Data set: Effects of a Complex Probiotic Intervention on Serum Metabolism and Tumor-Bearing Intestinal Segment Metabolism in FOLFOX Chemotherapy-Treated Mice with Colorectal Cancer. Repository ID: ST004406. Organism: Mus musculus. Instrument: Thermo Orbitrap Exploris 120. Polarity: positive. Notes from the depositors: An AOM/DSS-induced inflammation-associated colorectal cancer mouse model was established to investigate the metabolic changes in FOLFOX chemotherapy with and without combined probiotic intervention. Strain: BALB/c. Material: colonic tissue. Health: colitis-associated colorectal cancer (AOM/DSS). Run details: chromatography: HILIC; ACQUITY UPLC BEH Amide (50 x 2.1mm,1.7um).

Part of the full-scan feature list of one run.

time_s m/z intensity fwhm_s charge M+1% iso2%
110 159.168 2.1e5 10 - - -
110 518.322 1.9e6 3 - - -
110 745.584 1.7e6 3 - - -
110 484.280 1.3e6 3 1 30 -
110 534.294 1.0e6 3 - - -
110 500.254 1.0e6 3 - - -
110 100.179 9.2e5 3 - - -
110 492.307 9.2e5 3 - - -
110 923.583 9.2e5 3 - - -
110 533.325 8.8e5 3 - - -
110 957.624 4.9e5 4 - - -
110 811.603 3.4e5 8 - - -
110 733.613 3.2e5 3 - - -
111 97.400 1.4e6 3 - - -
111 576.402 1.3e6 3 - - -
111 913.540 1.1e6 3 - - -
111 420.285 8.6e5 2 - - -
111 474.295 8.2e5 4 - - -
111 574.386 7.4e5 3 - - -
111 109.575 7.1e5 3 - - -
111 511.386 6.7e5 3 - - -
111 667.925 6.3e5 2 - - -
111 614.451 6.3e5 4 - - -
111 747.597 6.2e5 3 - - -
111 759.636 5.5e5 5 - - -
111 675.916 5.2e5 3 - - -
111 155.009 3.7e5 5 - - -
111 504.307 3.6e5 3 - - -
111 155.013 2.7e5 4 - - -
112 482.324 2.1e6 3 - - -
112 897.569 2.1e6 3 1 59 -
112 520.288 1.5e6 4 1 41 -
112 887.584 9.7e5 3 - - -
112 1005.630 7.0e5 3 - - -
112 536.265 6.0e5 3 - - -
112 457.269 5.4e5 3 - - -
112 328.248 4.5e5 3 - - -
112 786.599 4.0e5 7 - - -
112 787.667 3.2e5 3 - - -
112 784.582 2.5e5 5 - - -
112 148.039 2.4e5 5 - - -
112 268.103 1.7e5 4 - - -
112 492.367 2.0e6 3 - - -
112 861.572 2.0e6 3 - - -
112 873.571 1.7e6 3 1 39 -
112 588.438 8.0e5 3 - - -
112 498.234 6.0e5 4 - - -
112 981.628 4.9e5 2 1 68 -
112 482.261 4.8e5 5 - - -
112 582.295 4.3e5 3 - - -
112 523.263 2.9e5 4 - - -
112 139.988 2.5e5 19 - - -
112 170.128 1.6e5 29 - - -
113 536.370 1.4e6 3 - - -
113 552.437 1.3e6 3 - - -
113 983.640 1.2e6 3 1 45 -
113 602.348 1.2e6 2 - - -
113 987.676 1.2e6 3 1 58 -
113 586.421 1.2e6 3 - - -
113 478.292 1.1e6 3 - - -
113 812.542 1.1e6 4 1 56 22
113 836.543 1.0e6 5 1 73 -
113 947.644 9.6e5 4 - - -
113 446.264 9.2e5 2 - - -
113 472.399 8.3e5 3 - - -
113 458.263 7.5e5 2 - - -
113 960.645 7.1e5 5 - - -
113 985.656 7.1e5 6 1 48 -
113 462.238 6.2e5 4 - - -
113 602.392 6.0e5 3 - - -
113 840.573 3.9e5 3 1 65 -
113 490.352 3.6e5 3 - - -
113 116.107 2.9e5 3 - - -
113 482.405 2.7e5 5 - - -
113 105.110 2.6e5 12 - - -
114 468.308 1.8e6 3 - - -
114 466.351 1.4e6 3 1 32 -
114 550.422 1.1e6 3 1 39 -
114 650.461 7.7e5 3 - - -
114 606.363 6.1e5 3 - - -
114 576.379 5.7e5 3 - - -
114 286.089 2.1e5 5 - - -
114 179.118 2.0e5 41 - - -
114 560.406 1.4e6 3 1 30 -
114 558.390 1.4e6 3 - - -
114 468.368 1.4e6 3 1 34 -
114 127.097 1.3e6 9 - - -
114 314.232 8.0e5 3 - - -
114 174.102 3.1e5 3 - - -
114 222.055 2.4e5 13 - - -
115 732.393 1.7e6 4 - - -
115 526.292 1.6e6 3 - - -
115 237.123 1.5e6 3 - - -
115 933.628 1.4e6 4 - - -
115 409.198 1.0e6 3 - - -
115 171.149 8.9e5 80 - - -
115 393.224 7.5e5 3 - - -
115 317.211 4.1e5 3 - - -
115 128.082 3.8e5 35 - - -
115 554.393 1.7e6 3 - - -
115 138.043 1.6e6 4 - - -
115 327.140 1.3e6 3 - - -
115 332.096 1.2e6 5 - - -
115 502.291 1.0e6 4 - - -
115 342.176 8.3e5 3 - - -
115 395.079 2.5e5 7 - - -
116 1020.708 1.0e6 3 - - -
116 124.086 5.1e5 4 - - -
117 945.667 2.1e6 3 1 56 -
117 520.278 1.6e6 3 - - -
117 586.355 1.3e6 3 - - -
117 520.376 8.9e5 3 - - -
117 971.679 6.9e5 5 - - -
117 273.665 5.4e5 3 - - -
117 329.025 2.6e5 7 - - -
117 518.358 1.1e6 3 - - -
117 267.133 1.0e6 3 - - -
118 275.142 1.7e6 3 - - -
118 991.736 1.5e6 2 - - -
118 516.340 1.4e6 4 - - -
118 478.291 1.3e6 2 - - -
118 217.154 1.2e6 3 - - -
118 919.652 1.1e6 3 - - -
118 285.082 8.8e5 3 - - -
118 188.128 4.8e5 4 - - -
118 153.040 4.6e5 3 - - -
118 377.145 4.2e5 3 - - -
119 492.344 1.9e6 3 - - -
119 560.337 1.7e6 3 1 33 -
119 476.274 1.3e6 3 - - -
119 772.421 1.3e6 3 1 53 -
119 564.353 1.1e6 3 - - -
119 120.591 9.5e5 3 - - -
119 973.697 9.2e5 4 - - -
119 580.330 8.6e5 2 - - -
119 691.464 6.5e5 3 - - -
119 509.353 3.6e5 3 - - -
119 919.609 8.5e5 5 - - -
119 756.391 7.4e5 2 - - -
119 448.317 7.3e5 2 - - -
119 452.277 5.0e5 3 - - -
120 412.305 1.9e6 3 1 23 -
120 538.386 1.1e6 2 - - -
120 288.217 7.5e5 2 - - -
120 526.267 4.4e5 2 - - -
120 124.039 4.0e5 3 - - -
120 135.003 1.5e5 5 - - -
121 905.634 1.2e6 2 - - -
121 357.188 5.2e5 11 - - -
121 486.294 4.9e5 3 - - -
121 903.618 4.5e5 3 - - -
121 130.159 3.3e5 32 - - -
121 246.196 1.4e5 14 - - -
121 422.303 1.1e6 3 - - -
121 500.251 8.2e5 3 1 24 -
121 484.277 7.5e5 3 - - -
121 97.076 6.8e5 44 - - -
121 730.375 6.6e5 2 - - -
121 522.302 5.8e5 2 - - -
121 382.147 4.6e5 11 - - -
121 128.082 4.5e5 32 - - -
121 289.150 4.1e5 3 - - -
121 541.255 2.8e5 2 - - -
121 307.020 2.7e5 3 - - -
121 137.039 2.2e5 4 - - -
121 577.126 2.0e5 3 - - -
121 395.178 1.8e5 5 - - -
121 269.069 1.5e5 3 - - -
121 380.130 1.5e5 4 - - -
121 390.161 1.4e5 5 - - -
121 302.063 1.3e5 5 - - -
121 438.378 1.2e5 8 - - -
121 288.253 1.1e5 5 - - -
122 128.143 7.9e5 20 - - -
122 552.401 6.5e5 3 - - -
122 107.049 6.3e5 32 - - -
122 332.218 5.4e5 4 - - -
122 267.072 2.4e5 14 - - -
122 178.071 2.3e5 31 - - -
122 381.126 1.9e5 5 - - -
122 585.229 1.9e5 3 - - -
122 342.238 1.7e5 3 - - -
122 169.060 1.5e5 16 - - -
122 404.143 1.5e5 5 - - -
122 315.149 1.4e5 5 - - -
123 286.201 3.0e5 5 - - -
123 113.071 2.9e5 26 - - -
123 307.062 2.5e5 5 - - -
123 186.112 1.7e5 3 - - -
123 137.053 1.5e5 5 - - -
123 291.091 1.2e5 5 - - -
123 526.387 1.3e6 3 - - -
123 198.062 1.1e6 4 - - -
123 392.021 5.2e5 6 - - -
123 376.047 4.0e5 6 - - -
123 510.355 3.8e5 4 - - -
123 172.083 3.1e5 5 - - -
123 99.055 3.1e5 34 - - -
123 110.071 2.5e5 31 - - -
123 111.091 2.2e5 37 - - -
123 100.112 1.7e5 27 - - -
123 351.078 1.6e5 5 - - -
123 367.056 1.3e5 7 - - -
123 196.082 1.2e5 5 - - -
123 536.372 1.2e5 3 - - -
123 477.000 1.1e5 7 - - -
124 512.371 1.0e6 2 - - -
124 393.224 6.0e5 3 1 21 -
124 335.221 3.8e5 7 - - -
124 162.066 3.8e5 19 - - -
124 317.211 2.5e5 7 - - -
124 177.066 1.8e5 23 - - -
124 100.039 1.5e5 28 - - -
124 165.102 1.4e5 34 - - -
124 407.995 1.4e5 6 - - -
124 146.092 1.3e5 19 - - -
124 175.086 1.2e5 26 - - -
124 258.108 1.1e5 3 - - -
124 159.028 1.1e5 21 - - -
125 540.366 3.4e5 2 - - -
125 101.107 2.3e5 17 - - -
125 168.065 1.5e5 23 - - -
125 123.055 1.4e5 34 - - -
125 414.003 1.0e5 7 - - -
125 70.029 8.5e5 19 - - -
125 113.046 4.8e5 30 - - -
125 88.050 4.1e5 30 - - -
125 104.992 3.5e5 10 - - -
125 274.201 3.5e5 4 - - -
125 193.144 1.4e5 32 - - -
126 288.192 1.3e6 3 1 12 -
126 160.133 6.5e5 4 - - -
126 310.174 1.6e5 3 - - -
126 273.048 1.5e5 3 - - -
126 235.066 1.3e5 4 - - -
127 358.259 1.8e6 3 1 20 -
127 152.057 1.4e6 4 - - -
127 349.096 4.7e5 3 - - -
127 281.149 3.0e5 3 - - -
127 370.259 2.7e5 4 - - -
127 174.038 2.6e5 3 - - -
127 190.012 2.4e5 3 - - -
127 135.092 2.0e5 13 - - -
127 512.335 1.5e5 6 - - -
127 257.074 1.2e5 3 - - -
127 494.324 1.2e5 3 - - -
127 166.073 1.1e5 3 - - -
128 267.134 9.3e5 4 - - -
128 426.321 5.0e5 4 1 25 -
128 293.059 1.9e5 4 - - -
128 409.199 1.8e5 3 - - -
128 298.114 1.7e5 3 - - -
128 112.058 1.6e5 15 - - -
128 268.104 1.1e5 18 - - -
129 108.055 1.5e6 21 1 6 -
129 163.050 1.3e6 32 - - -
129 87.055 4.5e5 27 - - -
129 129.066 2.7e5 32 - - -
129 149.071 2.6e5 32 - - -
129 152.118 1.3e5 18 - - -
130 102.066 1.4e6 6 - - -
130 112.050 6.7e5 11 - - -
130 123.941 5.6e5 26 - - -
130 139.915 4.6e5 26 - - -
130 88.076 2.2e5 31 - - -
130 224.892 1.8e5 25 - - -
130 456.332 1.4e5 4 - - -
130 309.870 1.4e5 22 - - -
131 107.967 7.4e5 28 - - -
131 291.097 4.8e5 3 - - -
131 148.039 4.2e5 33 - - -
131 97.039 3.5e5 17 - - -
131 208.918 2.5e5 24 - - -
131 131.081 1.6e5 25 - - -
131 293.896 1.3e5 16 - - -
131 119.064 1.1e5 12 - - -
131 192.944 1.0e5 25 - - -
131 203.139 1.8e6 4 1 10 -
131 526.387 4.8e5 3 - - -
131 87.092 3.5e5 14 - - -
131 330.227 3.0e5 3 - - -
131 125.071 2.2e5 31 - - -
131 272.185 1.3e5 5 - - -
132 233.149 8.8e5 3 - - -
132 237.123 3.0e5 4 - - -
132 190.144 2.9e5 4 - - -
132 150.077 2.4e5 5 - - -
132 137.107 1.3e5 34 - - -
132 164.053 1.2e5 30 - - -
133 253.118 1.4e6 4 1 12 -
133 524.371 8.1e5 3 1 30 -
133 582.413 6.2e5 2 - - -
133 355.136 3.4e5 4 - - -
133 357.152 3.2e5 4 - - -
133 512.174 2.3e5 3 - - -
133 367.026 2.1e5 4 - - -
133 351.052 2.0e5 3 - - -
133 326.083 1.4e5 4 - - -
133 368.023 1.1e5 3 - - -
133 150.055 1.1e5 27 - - -
133 155.129 1.7e6 25 1 8 5
133 144.065 3.5e5 7 - - -
134 263.139 1.7e6 4 1 14 -
135 136.062 1.5e6 15 - - -
135 498.355 1.1e6 3 - - -
135 165.065 8.4e5 34 1 8 -
135 556.397 7.9e5 3 - - -
135 344.243 4.8e5 2 - - -
135 205.982 3.0e5 7 - - -
135 190.008 2.4e5 7 - - -
135 496.341 2.1e5 4 1 26 -
135 484.340 1.7e5 4 - - -
135 221.956 1.0e5 7 - - -
136 102.066 1.6e6 7 - - -
136 258.170 3.8e5 4 - - -
136 328.212 3.6e5 4 - - -
136 346.259 3.3e5 3 - - -
136 482.324 2.3e5 4 - - -
136 258.054 1.4e5 7 - - -
136 221.095 2.4e5 3 - - -
139 88.087 1.0e6 17 - - -
139 258.108 8.8e5 5 1 11 -
139 251.106 4.3e5 4 - - -
139 126.066 2.9e5 9 - - -
139 160.075 2.3e5 4 - - -
139 222.097 1.4e5 7 - - -
139 94.929 1.1e5 32 - - -
139 336.203 1.0e5 3 - - -
140 332.243 5.7e5 3 - - -
140 260.053 5.0e5 6 - - -
140 204.086 3.5e5 7 - - -
140 328.223 3.0e5 6 - - -
140 182.027 2.9e5 3 - - -
140 323.039 2.8e5 9 - - -
140 304.087 1.9e5 7 - - -
140 139.098 1.8e5 6 - - -
140 203.021 1.7e5 27 - - -
140 320.065 1.5e5 6 - - -
140 572.298 1.2e5 3 - - -
141 244.079 2.1e6 6 1 8 -
141 233.149 9.6e5 3 - - -
141 206.119 9.0e5 3 - - -
141 112.062 8.3e5 25 - - -
141 570.283 7.3e5 3 1 33 -
141 253.118 6.4e5 3 - - -
141 187.047 4.9e5 25 - - -
141 307.061 2.2e5 8 - - -
141 205.123 2.1e5 3 - - -
141 141.138 1.9e5 34 - - -
141 163.110 1.5e5 3 - - -
141 329.056 1.2e5 5 - - -
141 184.073 1.7e6 9 1 5 6
141 217.166 1.3e6 3 - - -
141 99.092 9.3e5 34 1 6 -
141 259.069 8.8e5 9 1 16 -
141 161.071 5.7e5 8 - - -
141 203.085 3.6e5 3 - - -
141 263.061 2.9e5 8 1 19 -
141 155.118 2.7e5 42 - - -
141 546.282 2.4e5 3 - - -
141 211.039 2.1e5 3 - - -
141 200.082 1.6e5 4 - - -
141 141.102 1.3e5 34 - - -
141 75.055 1.3e5 31 - - -
141 192.003 1.3e5 3 - - -
141 276.980 1.2e5 3 - - -
142 72.081 1.8e6 25 - - -
142 326.146 3.9e5 3 - - -
142 151.086 3.5e5 14 - - -
142 524.298 3.1e5 3 - - -
142 263.175 2.7e5 16 - - -
142 482.288 1.5e5 2 - - -
143 122.081 9.1e5 33 - - -
143 140.118 7.4e5 28 1 8 -
143 224.113 4.7e5 3 - - -
143 103.061 3.9e5 20 - - -
143 238.093 2.8e5 4 - - -
143 146.117 2.1e5 6 - - -
143 141.113 2.0e5 21 - - -
143 179.118 1.9e5 35 - - -
143 144.113 1.9e5 16 - - -
143 204.123 1.6e5 5 - - -
143 123.091 1.6e5 14 - - -
143 144.982 1.5e5 27 - - -
143 98.071 1.4e5 32 - - -
143 268.152 1.4e5 3 - - -
143 206.102 1.4e5 3 - - -
143 117.066 1.2e5 32 - - -
143 160.097 3.1e5 4 - - -
143 114.091 3.1e5 14 - - -
143 74.060 2.4e5 32 - - -
143 279.038 1.6e5 9 - - -
143 145.108 1.1e5 8 - - -
144 173.071 1.7e6 4 1 12 -
144 256.140 1.0e6 11 1 10 -
144 70.065 6.4e5 18 - - -
144 112.087 5.7e5 12 - - -
144 266.139 5.6e5 3 - - -
144 187.107 2.3e5 4 - - -
144 78.956 1.5e5 32 - - -
